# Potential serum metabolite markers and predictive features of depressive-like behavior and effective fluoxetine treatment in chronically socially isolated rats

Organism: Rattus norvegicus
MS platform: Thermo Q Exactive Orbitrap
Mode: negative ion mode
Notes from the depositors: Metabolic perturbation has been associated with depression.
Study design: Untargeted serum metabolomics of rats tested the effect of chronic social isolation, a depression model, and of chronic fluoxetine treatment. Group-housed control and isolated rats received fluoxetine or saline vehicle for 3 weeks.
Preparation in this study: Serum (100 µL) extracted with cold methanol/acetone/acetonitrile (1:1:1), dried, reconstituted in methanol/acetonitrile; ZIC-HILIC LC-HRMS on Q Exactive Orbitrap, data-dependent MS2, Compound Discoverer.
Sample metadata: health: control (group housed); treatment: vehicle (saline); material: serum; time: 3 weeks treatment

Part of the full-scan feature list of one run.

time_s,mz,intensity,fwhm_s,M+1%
734,175.0257,5.2e4,23,-
734,203.9605,5.0e4,13,-
734,250.0933,4.8e4,23,-
734,320.0598,4.6e4,13,-
734,104.0435,4.6e4,23,-
734,126.0322,4.1e4,684,-
734,208.0549,3.7e4,86,-
734,292.0650,3.2e4,13,-
734,140.0365,2.6e4,172,-
734,69.0094,2.0e4,23,-
734,139.0048,2.0e4,46,-
734,112.0417,1.9e4,49,-
734,140.0113,1.5e4,30,-
734,156.0678,1.1e4,30,-
737,101.0255,4.2e5,86,5
737,189.0137,2.9e5,16,-
737,66.0097,1.0e5,86,-
737,105.0205,1.0e5,835,-
737,275.0870,9.0e4,13,-
737,115.0049,6.9e4,20,-
737,269.0756,6.2e4,10,-
737,322.0754,5.5e4,16,-
737,104.0445,3.8e4,40,-
737,93.0101,3.6e4,146,-
737,88.0046,2.6e4,486,-
737,183.0055,2.3e4,86,-
740,75.0090,4.9e5,46,-
740,200.0184,2.9e5,13,-
740,61.9883,2.7e5,23,-
740,86.0002,2.6e5,76,-
740,247.0937,2.4e5,13,-
740,88.0410,2.0e5,13,7
740,222.0001,1.8e5,13,-
740,205.0286,7.1e4,10,-
740,176.0209,6.1e4,23,-
740,219.0990,5.7e4,10,-
740,136.0388,4.9e4,16,-
740,154.0132,3.3e4,13,-
740,89.0484,2.2e4,26,-
740,294.9977,1.3e4,17,-
